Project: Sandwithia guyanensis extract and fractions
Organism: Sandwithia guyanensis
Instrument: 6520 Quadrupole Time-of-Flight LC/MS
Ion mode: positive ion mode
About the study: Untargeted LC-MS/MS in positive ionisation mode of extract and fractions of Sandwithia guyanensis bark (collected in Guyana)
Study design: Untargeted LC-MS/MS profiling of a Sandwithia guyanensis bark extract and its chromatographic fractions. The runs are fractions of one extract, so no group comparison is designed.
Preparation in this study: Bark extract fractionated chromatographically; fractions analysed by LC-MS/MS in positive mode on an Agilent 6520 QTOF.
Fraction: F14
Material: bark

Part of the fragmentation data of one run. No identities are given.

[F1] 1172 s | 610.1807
72.0891 4
73.0469 100
79.0553 16
115.0738 8
147.0653 47
221.0844 74
221.2670 5
266.9982 90
267.2352 3
267.9996 10
281.0502 47
326.9648 25
327.9672 8
355.0705 73
371.0958 7
400.9860 9
401.1979 5
489.0521 6

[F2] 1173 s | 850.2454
73.0467 21
149.0441 4
221.0812 13
223.0625 21
266.9967 7
281.0509 41
282.0502 7
298.0840 9
341.0192 32
355.0708 100
356.0712 23
369.1189 4
371.1013 64
372.1046 13
429.0876 30
430.0894 7
445.1199 27
623.0447 6

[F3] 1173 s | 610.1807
58.0222 12
73.0468 60
89.0594 6
147.0659 43
207.0301 7
221.0839 46
221.1151 7
222.0810 13
250.9667 15
266.9988 39
281.0517 68
310.2813 10
326.9679 19
341.0188 14
355.0730 100
356.0674 15
400.9821 22
415.0368 24

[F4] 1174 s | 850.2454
72.8996 5
73.0473 20
149.0461 6
221.0846 6
223.0675 5
266.9971 9
281.0530 33
297.0835 6
341.0187 39
342.0197 7
355.0708 100
356.0728 18
371.1011 58
372.0970 10
429.0892 22
430.0908 8
445.1191 24
474.9991 6

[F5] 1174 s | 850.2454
73.0465 28
149.0397 6
207.0307 17
221.0855 11
223.0622 10
265.0097 6
266.9977 17
281.0519 25
297.0801 12
341.0188 45
355.0694 100
356.0683 16
371.0999 36
372.0963 8
429.0880 38
445.1164 17
446.1203 16
504.0988 7

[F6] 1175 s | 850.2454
73.0471 17
147.0665 8
207.0307 6
223.0621 8
266.9994 4
281.0530 39
282.0519 5
297.0832 15
341.0178 40
342.0170 6
355.0703 100
356.0683 5
371.1018 61
429.0892 44
430.0880 11
445.1222 13
446.1201 9
503.1116 6

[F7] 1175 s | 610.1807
73.0471 50
147.0336 15
147.0643 56
221.0856 89
266.9988 71
267.9958 13
281.0523 86
339.0320 6
341.0203 19
355.0725 100
355.4250 7
360.8731 6
384.9521 19
400.9821 18
401.9778 7
489.0514 14
559.8436 6
584.0862 7

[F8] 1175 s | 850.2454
73.0471 15
147.0634 6
207.0306 12
221.0833 7
223.0622 9
266.9981 10
281.0517 36
282.0500 6
297.0770 4
341.0170 21
355.0693 100
356.0710 9
371.1019 62
372.0994 4
415.0330 3
429.0861 22
430.0898 6
445.1207 8

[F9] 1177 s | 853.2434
62.0592 41
69.0445 34
73.0461 59
147.0652 30
225.0578 61
267.9998 45
281.0482 40
282.0510 34
283.0494 36
355.0701 68
356.0719 100
357.0703 65
373.0944 29
374.1017 40
430.0916 58
431.0884 78
447.1192 39
506.1046 39

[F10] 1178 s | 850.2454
73.0468 10
134.9179 4
207.0305 5
221.0832 11
222.9370 5
223.0637 16
266.9991 16
281.0511 39
297.0826 22
341.0188 20
355.0706 100
356.0737 14
371.1028 73
372.1039 5
429.0891 49
430.0887 8
445.1201 18
850.2418 7

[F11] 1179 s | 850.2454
45.0149 8
117.0892 6
207.0296 12
223.0650 44
266.9979 19
281.0527 39
282.0515 14
297.0833 47
298.0824 7
341.0221 18
355.0695 90
356.0689 37
371.1010 100
429.0862 35
445.1171 33
503.1100 7
504.1020 7
807.9629 10
